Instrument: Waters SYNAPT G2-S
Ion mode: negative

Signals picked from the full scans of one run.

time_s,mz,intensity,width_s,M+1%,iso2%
687,131.036,3.9e2,21,-,-
687,124.944,2.6e2,6,-,-
688,353.201,7.4e3,10,19,8
688,837.576,3.5e2,7,-,-
688,228.978,3.1e2,17,-,-
689,421.189,4.9e2,12,-,-
689,133.051,2.4e2,14,-,-
692,297.153,2.4e3,16,18,-
692,571.290,3.0e2,9,-,-
692,103.015,2.6e2,68,-,-
694,411.221,5.7e2,6,-,-
694,280.974,3.6e2,27,-,-
695,218.986,2.9e2,23,-,-
696,172.064,2.6e2,9,-,-
698,778.515,2.5e2,11,-,-
699,397.228,3.8e3,9,19,-
699,323.190,9.0e2,12,19,-
700,266.152,4.6e2,16,-,-
700,527.244,3.7e2,13,-,-
700,505.193,3.3e2,13,-,-
701,489.215,1.0e3,12,33,-
701,521.154,3.7e2,8,-,-
702,421.228,2.4e4,9,19,6
702,399.195,5.3e2,9,-,-
703,293.180,2.9e4,10,14,5
703,383.195,2.6e2,15,-,-
705,361.168,1.2e3,10,18,-
705,168.989,3.8e2,23,-,-
707,441.254,1.8e3,10,26,-
708,218.997,3.3e2,16,-,-
709,106.041,4.2e2,13,-,-
710,640.630,4.3e2,6,-,-
710,321.211,3.2e2,26,-,-
712,485.281,1.0e3,9,35,-
712,529.308,5.9e2,10,35,-
713,573.335,3.7e2,10,48,-
714,367.215,5.1e2,17,38,-
714,200.995,4.0e2,9,-,-
716,367.219,5.7e2,9,35,-
716,118.926,2.7e2,5,-,-
717,205.013,4.2e2,55,-,-
717,136.891,3.0e2,7,-,-
717,209.029,2.6e2,29,-,-
719,836.590,3.6e2,13,-,-
722,311.169,6.0e3,22,-,-
722,379.157,5.3e2,19,-,-
722,391.226,5.0e2,23,-,-
723,218.999,6.6e2,14,-,-
723,422.986,5.2e2,7,-,-
725,183.012,2.7e2,7,-,-
727,312.173,1.4e3,20,-,-
727,411.243,5.0e2,10,-,-
727,313.166,4.4e2,15,-,-
727,377.247,3.4e2,32,-,-
728,337.206,6.1e3,10,19,12
728,405.193,4.1e2,8,-,-
728,134.036,3.2e2,37,-,-
729,356.161,2.4e2,28,-,-
730,215.002,2.4e2,9,-,-
731,183.952,2.5e2,31,-,-
733,307.195,1.2e3,14,-,-
734,218.986,2.5e2,19,-,-
735,187.098,3.0e2,19,-,-
735,326.191,2.7e2,9,-,-
736,465.306,2.9e2,45,-,-
740,440.954,2.5e2,3,-,-
741,131.036,3.1e2,27,-,-
741,148.051,2.7e2,16,-,-
741,316.946,2.6e2,6,-,-
742,147.067,4.5e2,22,-,-
742,337.038,4.4e2,9,-,-
743,145.051,2.9e2,23,-,-
746,140.940,5.0e2,22,-,-
746,382.232,4.5e2,8,-,-
747,327.184,2.7e2,9,-,-
747,133.052,2.6e2,14,-,-
747,149.995,2.6e2,12,-,-
748,381.232,2.4e3,11,26,5
748,439.958,2.8e2,9,-,-
748,180.972,2.4e2,14,-,-
750,320.936,3.9e2,6,-,-
751,391.226,5.2e2,33,-,-
751,160.018,3.7e2,9,-,-
751,353.145,2.7e2,11,-,-
751,397.227,2.7e2,36,-,-
752,327.181,4.1e2,3,-,-
753,197.950,2.7e2,48,-,-
755,425.363,9.1e2,5,30,-
758,218.996,3.6e2,7,-,-
759,325.185,7.5e3,26,21,5
760,393.172,5.4e2,21,29,-
760,151.012,5.1e2,20,-,-
760,351.221,4.0e2,17,-,-
760,213.976,3.3e2,30,-,-
762,425.258,1.1e3,11,18,-
762,356.159,3.1e2,20,-,-
762,193.087,2.6e2,12,-,-
764,200.986,4.4e2,6,-,-
764,294.184,3.5e2,14,-,-
766,381.176,2.7e2,22,-,-
767,131.036,4.3e2,12,-,-
768,321.211,1.8e3,15,23,-
769,415.226,7.1e2,56,-,-
774,120.056,3.6e2,34,-,-
776,189.039,9.2e2,124,-,-
776,173.997,4.7e2,21,-,-
776,266.154,3.0e2,9,-,-
776,264.936,2.8e2,6,-,-
777,349.206,3.9e2,20,-,-
779,200.995,6.7e2,26,-,-
780,469.285,5.1e2,19,-,-
780,213.978,4.0e2,12,-,-
780,195.039,2.6e2,28,-,-
783,417.241,3.3e2,11,-,-
784,439.380,3.5e2,7,-,-
784,483.272,2.9e2,3,-,-
786,151.013,4.1e2,15,-,-
787,423.983,2.8e2,6,-,-
789,266.152,4.4e2,6,-,-
791,145.050,2.7e2,10,-,-
791,134.036,2.5e2,25,-,-
792,349.006,2.9e2,9,-,-
793,391.227,4.0e2,26,-,-
794,106.042,3.8e2,12,-,-
795,168.002,4.7e2,6,-,-
795,297.151,3.1e2,7,-,-
795,172.063,2.5e2,3,-,-
797,365.236,5.3e2,7,-,-
797,353.201,5.0e2,7,-,-
797,279.164,3.4e2,14,-,-
798,339.201,2.6e3,8,24,-
798,135.971,6.1e2,7,-,-
798,168.989,6.0e2,5,-,-
798,100.933,5.4e2,10,-,-
798,268.041,2.8e2,7,-,-
799,199.997,9.4e4,4,15,-
799,321.044,6.7e4,4,13,1
799,422.983,4.9e4,4,-,-
799,438.957,2.8e4,4,15,16
799,401.001,1.7e4,4,17,-
799,200.995,1.1e4,4,-,-
799,207.994,7.7e3,4,15,-
799,337.039,6.8e3,4,-,-
799,213.976,5.9e3,4,15,-
799,173.997,5.6e3,4,14,-
799,160.018,5.1e3,3,-,-
799,218.997,4.2e3,4,-,-
799,204.981,3.6e3,4,-,-
799,205.979,3.3e3,3,-,-
799,424.980,3.3e3,3,-,-
799,199.007,2.8e3,3,-,-
799,349.003,2.8e3,3,-,-
799,454.952,2.8e3,3,-,-
799,215.002,2.7e3,3,-,-
799,258.992,2.6e3,6,-,-
799,182.950,2.6e3,3,-,-
799,166.000,2.4e3,3,-,-
799,306.920,2.3e3,4,-,-
799,228.010,2.0e3,4,-,-
799,454.973,1.9e3,3,-,-
799,377.071,1.9e3,3,-,-
799,383.082,1.8e3,3,-,-
799,215.991,1.8e3,3,-,-
799,206.986,1.6e3,3,-,-
799,351.054,1.6e3,3,-,-
799,121.029,1.5e3,4,-,-
799,167.008,1.5e3,3,-,-
799,428.961,1.5e3,3,-,-
799,336.031,1.5e3,3,-,-
799,116.928,1.4e3,8,-,-
799,333.008,1.2e3,3,-,-
799,269.045,1.2e3,3,-,-
799,322.894,1.0e3,3,-,-
799,416.996,1.0e3,3,-,-
799,351.018,9.2e2,3,-,-
799,466.916,8.3e2,3,-,-
799,359.000,7.5e2,3,-,-
799,446.059,7.2e2,3,-,-
799,452.993,6.9e2,3,-,-
799,452.938,6.7e2,3,-,-
799,222.981,5.6e2,5,-,-
799,183.003,5.6e2,4,-,-
799,119.050,5.4e2,3,-,-
799,236.007,5.2e2,4,-,-
799,149.995,5.2e2,4,-,-
799,248.973,4.6e2,3,-,-
799,206.976,4.5e2,5,-,-
799,214.973,4.4e2,4,-,-
799,271.062,3.9e2,4,-,-
799,146.966,3.0e2,5,-,-
799,483.275,2.8e2,9,-,-
800,280.973,1.1e3,3,-,-
800,129.975,5.0e2,5,-,-
800,595.290,3.3e2,12,-,-
800,102.956,2.9e2,5,-,-
800,228.981,2.5e2,7,-,-
801,248.961,5.8e3,3,-,-
801,112.985,5.6e3,3,-,-
801,180.973,2.3e3,4,-,-
801,571.290,5.3e2,6,-,-
